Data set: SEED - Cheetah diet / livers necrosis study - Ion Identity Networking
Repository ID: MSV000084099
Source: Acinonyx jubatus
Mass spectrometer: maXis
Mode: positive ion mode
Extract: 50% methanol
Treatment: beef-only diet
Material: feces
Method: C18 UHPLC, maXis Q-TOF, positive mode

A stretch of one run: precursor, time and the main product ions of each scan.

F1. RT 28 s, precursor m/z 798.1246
mass|Intensity
622.0211|7.97
178.1053|10.23
177.1021|91.55
161.0772|4.48
160.0755|100.00
159.0928|5.18
132.0436|3.91

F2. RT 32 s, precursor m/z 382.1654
mass|Intensity
302.0204|2.79
301.1069|6.45
299.0157|2.45
286.0947|2.45
284.0948|2.85
283.1003|17.14
220.0494|34.01
203.0407|10.66
202.0381|94.73
192.0521|4.02
188.0172|2.17
185.0318|5.33
184.0273|100.00
175.1139|2.28
174.0419|10.95
165.0555|3.19
156.0336|8.41
138.0228|7.44
136.0757|3.16
130.0862|2.40
129.1023|2.20
86.0945|3.22
84.9581|7.30
84.0807|3.28

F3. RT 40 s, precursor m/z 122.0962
mass|Intensity
106.0738|9.97
105.0696|100.00
105.0449|21.75
104.0585|8.95
103.0540|74.37
102.0457|2.08
95.0489|20.43
80.0584|2.34
79.0543|41.04
78.0427|4.03
77.0385|51.22

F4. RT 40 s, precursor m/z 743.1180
mass|Intensity
644.0091|2.64
623.0339|14.54
622.0294|100.00
123.0991|2.23
122.0968|17.74
105.0695|15.00

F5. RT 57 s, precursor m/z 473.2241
mass|Intensity
322.1375|7.68
294.1451|19.73
224.0741|10.58
223.0715|100.00
213.0890|3.74
196.0787|6.34
195.0761|56.84
166.0499|3.53
116.0690|12.98

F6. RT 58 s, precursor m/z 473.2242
mass|Intensity
437.2035|3.05
322.1416|8.78
295.1534|2.97
294.1475|13.56
232.1481|4.78
224.0725|16.89
223.0706|100.00
196.0827|5.84
195.0758|75.15
166.0505|8.11
143.0814|2.76
133.0780|3.33
129.1032|3.12
122.0595|3.08
117.0768|2.69
116.0702|12.04
72.0806|4.18

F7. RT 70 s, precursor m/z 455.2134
mass|Intensity
294.1433|7.84
232.1423|5.28
224.0713|14.89
223.0713|100.00
213.0913|4.04
196.0714|3.75
195.0770|63.67
179.0821|5.23
133.0823|4.73
122.0595|7.15
116.0714|7.94

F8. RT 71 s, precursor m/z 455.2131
mass|Intensity
323.1414|5.35
322.1366|8.78
294.1447|11.93
224.0740|17.08
223.0715|93.75
213.0938|8.03
196.0797|9.53
195.0757|100.00
161.0726|6.24
144.0789|5.28
116.0713|21.74

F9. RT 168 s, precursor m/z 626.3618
mass|Intensity
626.3626|82.62
624.0332|32.35
623.0304|100.00
622.0248|2.54
541.0082|7.29
540.0045|3.59
479.9969|2.55
478.9912|3.94
394.9754|2.42
340.1717|2.80
339.1649|6.88
311.1704|2.61
271.1788|4.12
228.1308|2.22
211.1051|2.27
197.1290|3.48
183.1138|2.76
176.1238|2.01
175.1176|11.82
158.0898|3.71
101.0715|4.72

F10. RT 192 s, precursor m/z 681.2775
mass|Intensity
496.3082|4.27
345.1443|7.88
338.1447|2.75
337.1364|22.96
335.1270|3.82
320.1311|18.71
319.1286|100.00
318.1132|2.75
313.1189|6.88
302.1221|17.70
301.1184|70.70
284.1595|6.44
259.1074|16.72
255.1001|3.04
206.0792|4.16
204.0638|19.87
203.1172|2.64
197.1271|2.59
187.1079|3.69
185.0909|2.93
180.1030|2.85
174.0531|2.46
173.0923|4.56
169.1334|2.22
140.0696|12.28
136.0786|2.67
122.0567|2.70
70.0656|2.64

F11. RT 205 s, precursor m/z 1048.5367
mass|Intensity
1048.5386|66.21
864.4420|11.75
863.4338|45.68
862.4351|90.28
846.4250|15.53
845.4223|45.85
844.4235|100.00
834.4355|9.99
827.4152|11.27
826.4173|29.03
751.3594|7.45
749.3525|29.88
732.3413|16.33
731.3433|40.09
714.3255|8.92
713.3821|13.00
713.3246|15.42
695.3626|9.18
649.3059|8.26
648.2985|24.41
630.2886|17.88
612.3339|8.15
535.2222|12.19
517.2612|8.04
499.2444|12.67
412.2182|10.50
303.1307|8.40
187.1080|11.19

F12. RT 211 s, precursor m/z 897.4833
mass|Intensity
897.4847|100.00
710.4160|8.82
709.4106|12.23
671.3427|5.17
670.3364|13.20
669.3358|42.16
651.3273|9.15
641.3428|7.87
568.2883|4.07
523.2684|14.62
522.2703|62.11
504.2592|9.76
495.2733|4.65
494.2753|22.86
486.2442|3.71
482.2547|3.65
481.2520|6.41
453.2643|6.23
424.2002|7.36
423.1977|28.52
421.2267|4.47
412.1990|4.68
396.2071|3.80
395.2069|7.12
334.1866|16.36
303.1695|5.84
235.1177|23.80
229.1547|5.02

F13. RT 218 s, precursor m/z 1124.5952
mass|Intensity
1124.5953|100.00
912.4744|7.34
911.4668|20.47
910.4673|44.78
893.4346|9.40
702.3304|9.40
701.3355|30.15
700.3295|93.95
685.3004|6.08
684.3030|22.58
683.2995|59.72
682.3164|13.68
673.3301|6.11
672.3325|8.22
666.2782|12.95
665.2882|6.61
655.3052|8.93
638.3886|10.96
601.2572|12.27
585.2368|6.14
584.2332|12.45
487.2184|11.04
426.2782|12.54
425.2755|40.09
388.1453|6.99
216.1434|8.69
215.1391|63.38
211.1449|6.87

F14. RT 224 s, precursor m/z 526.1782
mass|Intensity
521.1715|5.36
505.1646|6.29
504.1652|21.78
503.1625|100.00
487.1512|4.28
486.1547|14.93
485.1523|53.42
467.1418|3.27
443.1452|2.08
423.2071|4.57
405.1965|8.50
388.1884|2.33
387.1861|7.84
369.1746|5.90
351.1650|2.38
214.9536|2.13

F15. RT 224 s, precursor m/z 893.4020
mass|Intensity
367.2533|2.14
350.2394|9.86
349.2367|39.26
333.2311|2.37
332.2310|23.24
331.2263|100.00
314.2232|2.33
313.2163|7.69
295.2024|2.69
283.2051|4.18
271.2071|14.99
253.1968|2.55

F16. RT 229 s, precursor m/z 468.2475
mass|Intensity
468.2456|6.30
346.1818|2.84
345.1753|20.72
344.1723|100.00
343.1634|13.38
286.1583|3.18
285.1614|18.54
283.1417|2.07
271.1457|2.76
248.0927|3.73
212.1304|2.01
156.0758|3.16
150.0535|2.24
126.0213|2.34
110.0707|2.83

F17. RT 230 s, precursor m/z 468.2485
mass|Intensity
468.2493|8.07
422.3134|2.16
346.1790|5.24
345.1760|26.86
344.1721|100.00
343.1638|10.95
286.1626|3.25
285.1599|17.05
281.1205|2.13
271.1435|6.34
270.1336|2.01
250.1894|3.93
248.0934|5.90
211.1206|2.54
205.1578|5.22
180.0973|3.00
156.0786|5.14
150.0543|4.39
133.0997|2.64
130.0647|2.64
126.0219|12.77
120.0787|4.48
110.0697|4.23

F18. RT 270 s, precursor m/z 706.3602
mass|Intensity
706.3552|48.68
669.2742|7.32
644.0058|14.58
592.3195|5.15
591.3250|9.43
582.2905|7.45
547.1959|6.67
460.2212|5.80
459.2817|5.28
459.2112|36.16
458.2091|100.00
431.1851|5.47
429.1700|6.79
363.1151|5.80
351.1418|5.01
343.1660|14.44
328.1388|5.94
301.1654|7.06

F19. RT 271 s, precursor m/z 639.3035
mass|Intensity
639.3044|23.69
496.2046|16.13
465.2516|24.54
463.2229|11.82
447.2438|13.62
431.1860|13.48
430.1978|17.37
429.2301|12.09
429.1713|14.32
427.1888|13.06
409.1824|10.63
373.2684|20.85
371.2560|10.84
356.2660|29.88
355.2637|100.00
325.1924|10.84
305.1527|21.34
305.1131|35.72
303.1688|15.43
302.1562|11.74
301.1548|39.06
287.1424|13.00
287.1044|9.87
273.1550|17.31
206.0793|39.67
180.1003|11.88
166.0859|13.55
148.0759|16.61

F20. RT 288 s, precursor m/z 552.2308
mass|Intensity
550.3400|8.85
549.3394|11.64
545.2009|7.75
528.2062|10.04
527.1970|22.13
513.2058|6.11
512.2014|17.70
511.2057|43.31
510.1867|11.11
509.1833|14.18
494.1962|22.13
493.1929|82.81
492.1755|5.94
491.1729|10.78
454.2941|11.27
432.2487|9.59
431.2494|30.44
430.2358|8.32
429.2308|26.15
414.2388|24.79
413.2354|100.00
412.2263|9.59
411.2199|54.98
396.2318|20.50
395.2245|74.85
393.2113|37.26
355.2689|7.13
175.1481|6.02

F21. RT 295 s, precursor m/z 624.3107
mass|Intensity
622.0285|100.00
558.0166|3.61
540.0059|11.68
477.9890|4.56
475.9926|2.38
468.2098|2.13
455.9868|2.03
393.9711|2.33

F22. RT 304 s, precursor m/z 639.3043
mass|Intensity
639.3035|3.91
521.2772|2.55
503.2540|3.02
477.0785|2.23
432.1906|7.24
431.1802|42.55
428.1844|2.06
414.1766|2.88
413.1761|6.63
372.1653|4.17
371.1632|7.36
367.1668|2.98
353.1527|2.48
303.1618|4.45
302.1567|14.88
301.1537|100.00
294.0949|2.02
289.1575|3.21
229.1315|2.65
205.1408|2.25
166.0864|2.32
133.0859|3.40
89.0598|2.13

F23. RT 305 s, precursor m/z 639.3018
mass|Intensity
639.2985|4.48
603.2866|2.11
503.2565|2.07
482.2093|2.37
433.1858|3.02
432.1816|8.70
431.1808|39.65
429.1771|2.05
414.1712|2.59
413.1678|8.64
395.1507|2.02
371.1586|4.18
303.1630|3.00
302.1555|23.35
301.1546|100.00
299.1367|3.13
271.1424|3.94
209.1280|3.64

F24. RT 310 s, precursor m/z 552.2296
mass|Intensity
548.2302|3.20
547.2241|16.38
531.2177|5.30
530.2160|15.70
529.2134|74.56
513.2043|8.37
512.2070|28.93
511.2034|100.00
495.1967|8.24
494.1976|25.90
493.1928|83.84
449.2574|6.19
432.2520|10.47
431.2477|30.35
417.2273|2.46
417.1222|4.09
415.2355|2.57
414.2398|23.10
413.2365|80.71
396.2278|18.32
395.2263|66.41
357.2807|3.88
243.2137|3.25
201.1634|4.28
161.1323|3.41
154.9322|2.79
149.1333|2.91
147.1155|3.12

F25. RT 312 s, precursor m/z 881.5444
mass|Intensity
391.2847|3.49
375.2843|4.01
374.2769|19.82
373.2735|71.19
358.2818|14.28
357.2785|53.66
356.2664|27.05
355.2631|100.00
339.2669|4.83
337.2535|4.07

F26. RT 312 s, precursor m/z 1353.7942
mass|Intensity
885.4897|2.71
882.5474|5.57
881.5435|9.51
803.5964|2.72
802.5930|7.65
801.5867|16.47
785.5865|3.21
784.5792|12.30
783.5755|20.15
766.5652|2.37
765.5656|5.61
409.2946|2.24
392.2892|3.45
391.2848|16.15
376.2903|3.00
375.2886|12.41
374.2769|25.24
373.2738|100.00
358.2831|15.30
357.2786|60.01
356.2666|12.60
355.2630|52.98
339.2692|3.78

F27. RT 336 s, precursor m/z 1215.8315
mass|Intensity
827.5381|2.20
826.5468|3.48
825.5449|14.88
824.5430|50.29
823.5392|100.00
822.5276|3.29
821.5241|5.59
805.5281|2.63

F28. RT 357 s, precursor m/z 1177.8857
mass|Intensity
787.5995|3.12
786.5957|11.61
785.5922|21.50
768.5856|2.30
767.5821|4.21
393.2997|2.98
376.2927|6.67
375.2893|25.24
359.2854|4.45
358.2822|36.01
357.2792|100.00
340.2718|2.04
339.2682|8.03

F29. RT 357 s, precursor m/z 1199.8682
mass|Intensity
809.5815|2.72
808.5773|9.67
807.5736|17.15
434.2963|3.51
433.2927|13.59
417.2889|4.12
416.2855|26.64
415.2821|100.00

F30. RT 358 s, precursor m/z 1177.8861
mass|Intensity
787.6002|2.94
786.5961|10.97
785.5927|20.12
768.5858|2.13
767.5825|4.03
393.2998|3.04
376.2927|6.79
375.2894|25.10
359.2854|4.43
358.2824|36.72
357.2793|100.00
340.2721|2.10
339.2685|8.64

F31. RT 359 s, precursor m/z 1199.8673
mass|Intensity
809.5825|2.82
808.5781|9.89
807.5734|18.52
434.2967|3.56
433.2926|13.55
417.2886|4.11
416.2852|26.46
415.2821|100.00
413.2668|4.45
357.2796|2.09

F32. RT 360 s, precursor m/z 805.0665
mass|Intensity
608.9196|2.69
608.4175|3.40
434.2958|2.74
433.2928|13.17
417.2876|2.25
416.2852|20.06
415.2819|100.00
414.2699|15.54
413.2662|63.04
411.2654|2.58
358.2830|8.76
357.2791|30.86

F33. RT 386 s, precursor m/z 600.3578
mass|Intensity
597.3740|3.54
596.3511|17.37
595.3494|22.14
579.3496|9.18
578.3460|34.99
577.3420|100.00
560.3292|8.73
559.3320|22.85
559.2737|4.03

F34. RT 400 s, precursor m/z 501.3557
mass|Intensity
501.3558|100.00
499.3497|5.41

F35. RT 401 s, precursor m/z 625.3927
mass|Intensity
625.3941|4.47
623.0309|29.10
622.0280|100.00
558.0168|3.81
541.0101|3.20
540.0054|13.20
477.9899|5.13
475.9917|3.07
455.9867|2.26
415.9727|2.18
413.9742|2.10
393.9705|2.90
331.9565|2.03

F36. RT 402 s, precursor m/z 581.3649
mass|Intensity
581.3660|100.00
305.1475|3.73

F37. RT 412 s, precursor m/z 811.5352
mass|Intensity
811.5419|100.00
399.3181|3.09

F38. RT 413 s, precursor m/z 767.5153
mass|Intensity
767.5114|100.00
767.3990|4.64

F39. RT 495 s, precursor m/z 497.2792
mass|Intensity
497.2800|100.00
441.2153|32.28

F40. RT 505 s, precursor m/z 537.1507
mass|Intensity
371.1024|14.26
359.0248|9.12
357.0659|32.20
356.0701|40.92
355.0701|100.00
309.2820|6.48
303.0219|8.59
301.0593|9.76
300.0612|10.07
299.0606|48.44
297.0820|7.37
287.0078|14.56
286.0099|17.94
285.0098|55.27
282.0497|7.33
281.0514|23.51
268.9964|11.24
267.9978|8.32
267.0007|26.00
256.2646|7.46
226.0455|13.44
225.0411|52.73
224.0650|19.96
223.0639|61.67
207.0338|11.82
167.0547|8.18
149.0448|7.42
73.0470|7.37

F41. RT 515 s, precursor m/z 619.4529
mass|Intensity
558.0178|35.99
541.0086|9.17
540.0059|100.00
478.9636|3.16
477.9885|33.76
475.9942|19.62
457.9842|8.64
455.9868|19.17
416.9609|2.58
415.9712|14.34
413.9775|12.59
411.9793|3.14
395.9618|3.34
393.9678|13.15
381.2950|3.70
373.9614|4.35
353.9552|3.78
352.9486|2.71
351.9622|7.31
333.9541|2.96
331.9531|10.02
311.9492|2.75
309.9465|3.22
291.9394|3.82
290.9282|4.61
289.9460|4.11
269.9367|3.63
167.9987|2.94

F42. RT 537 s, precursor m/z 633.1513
mass|Intensity
633.1491|100.00
631.4404|1.80
431.0897|2.83
373.1030|4.11
372.1045|1.80
361.0256|1.70
358.0680|7.39
357.0681|12.35
356.0738|8.95
355.0705|7.28
343.0157|3.28
341.0259|1.89
301.0606|2.02
299.0602|4.09
287.0117|3.61
286.0067|3.41
285.0116|2.13
282.0525|2.15
281.0522|2.76
269.0023|2.11
267.9996|2.17
226.0430|2.26
225.0587|3.76
224.0656|4.74

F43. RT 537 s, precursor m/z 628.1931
mass|Intensity
430.0861|7.48
429.0910|7.07
373.0972|7.07
372.0996|8.69
371.1009|24.66
360.0323|6.26
359.0286|21.46
357.0678|16.92
356.0698|42.97
355.0695|100.00
341.0197|12.62
303.0199|4.64
301.0599|4.98
300.0606|11.74
299.0632|43.73
297.0835|7.74
286.0096|6.13
285.0091|25.17
283.0509|4.72
282.0516|4.82
281.0511|17.86
267.9974|5.12
266.9989|13.37
227.0406|6.44
225.0424|18.75
224.0650|10.35
223.0624|44.82
149.0422|6.11

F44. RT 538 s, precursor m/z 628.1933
mass|Intensity
430.0874|3.92
429.0845|6.92
373.0964|5.97
372.1018|12.77
371.1017|21.70
360.0280|7.04
359.0273|16.76
357.0663|21.84
356.0699|32.89
355.0703|100.00
341.0167|13.29
301.0590|5.36
300.0632|11.53
299.0612|38.62
297.0809|7.85
287.0041|4.75
286.0095|8.82
285.0095|32.37
282.0488|4.71
281.0504|17.31
267.9982|3.89
266.9981|16.50
225.0441|20.91
224.0646|11.05
223.0629|55.96
207.0323|5.18
167.0547|4.23
149.0439|6.66

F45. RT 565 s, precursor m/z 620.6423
mass|Intensity
559.0164|2.57
558.0169|33.11
541.0087|12.59
540.0052|100.00
478.9934|4.65
477.9899|30.25
475.9915|17.25
457.9825|7.66
455.9890|14.50
416.9584|2.80
415.9732|11.54
413.9772|13.66
411.9812|2.51
395.9665|3.62
393.9698|22.06
391.9727|2.75
353.9554|6.26
352.9423|2.98
351.9567|7.32
349.9632|4.84
331.9535|9.56
329.9545|2.57
311.9471|3.77
291.9395|2.99
290.9262|4.86
289.9432|4.26
287.9458|3.33
125.9910|6.63

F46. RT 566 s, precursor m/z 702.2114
mass|Intensity
446.1158|5.59
445.1168|4.55
431.0843|6.82
430.0851|9.58
429.0872|14.76
373.0966|4.89
372.1054|8.94
371.1001|26.93
361.0239|6.40
360.0280|12.49
359.0278|25.71
357.0682|18.05
356.0688|31.57
355.0705|100.00
342.0157|4.95
341.0191|18.05
301.0580|5.98
300.0621|10.50
299.0619|32.86
297.0848|9.00
285.0092|24.84
281.0540|15.15
266.9983|9.39
225.0431|17.04
224.0641|5.64
223.0642|37.45
167.0561|3.97
149.0440|5.73

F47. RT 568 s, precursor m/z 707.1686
mass|Intensity
707.1681|100.00
431.0838|2.69
430.0884|1.39
429.0876|1.63
374.0965|1.45
373.0995|3.72
371.1055|1.72
361.0252|3.79
360.0297|2.77
359.0280|3.96
358.0673|1.30
357.0681|8.83
356.0686|6.44
355.0694|6.26
343.0140|1.61
341.0139|1.40
301.0596|2.66
300.0603|1.87
299.0589|3.02
287.0087|2.70
285.0087|2.26
283.0478|2.38
281.0500|1.39
268.9976|1.15
267.0005|1.52
225.0549|3.31
224.0628|1.66
223.0627|3.66

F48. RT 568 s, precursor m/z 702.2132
mass|Intensity
445.1215|7.29
431.0873|5.46
430.0889|8.90
429.0885|24.34
373.0978|6.34
372.1021|6.18
371.1011|26.81
361.0280|7.14
360.0269|11.08
359.0289|38.11
357.0664|16.92
356.0704|34.16
355.0689|100.00
342.0168|8.60
341.0193|17.49
300.0618|7.95
299.0614|37.60
297.0810|5.48
285.0088|25.63
281.0517|19.89
267.9981|4.75
266.9982|13.27
225.0450|13.01
224.0619|7.04
223.0629|39.55
167.0545|4.93
149.0436|10.35
73.0467|6.07

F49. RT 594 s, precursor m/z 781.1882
mass|Intensity
781.1874|100.00
432.0881|2.86
431.0842|4.84
430.0873|3.29
429.0870|2.96
373.0961|5.04
372.1039|5.09
371.0969|4.39
361.0317|4.96
359.0211|3.17
358.0664|4.37
357.0673|17.57
356.0710|14.16
355.0696|10.62
341.0203|3.25
301.0622|5.02
300.0632|3.58
299.0631|7.42
297.0830|2.47
287.0057|3.19
283.0491|4.55
281.0519|2.98
225.0619|3.54
224.0618|3.84
223.0616|5.63
167.0553|3.12
149.0447|2.73
73.0460|2.57

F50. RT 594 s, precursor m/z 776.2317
mass|Intensity
445.1200|11.87
430.0905|7.31
429.0878|25.22
373.0917|7.95
372.1006|13.81
371.1010|33.91
361.0247|7.78
360.0302|8.94
359.0270|30.54
357.0673|23.65
356.0707|32.25
355.0697|100.00
342.0215|6.81
341.0188|17.69
301.0594|8.04
300.0641|9.48
299.0624|40.31
297.0802|12.87
286.0114|4.97
285.0098|14.87
282.0516|7.14
281.0511|17.48
266.9981|9.50
225.0438|9.43
224.0640|7.26
223.0632|33.45
149.0442|7.76
73.0463|7.26

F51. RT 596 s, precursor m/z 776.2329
mass|Intensity
445.1189|7.03
431.0867|6.27
430.0878|7.27
429.0884|19.57
373.0825|7.95
372.1004|10.38
371.1016|30.37
360.0296|10.93
359.0283|27.93
357.0680|22.90
356.0701|34.55
355.0700|100.00
342.0179|5.19
341.0170|14.87
301.0607|6.85
300.0603|9.83
299.0623|35.79
297.0818|9.43
286.0124|5.16
285.0110|18.60
282.0513|4.87
281.0514|19.35
266.9984|7.59
225.0434|9.81
224.0646|5.77
223.0636|29.42
167.0556|5.11
149.0448|6.57
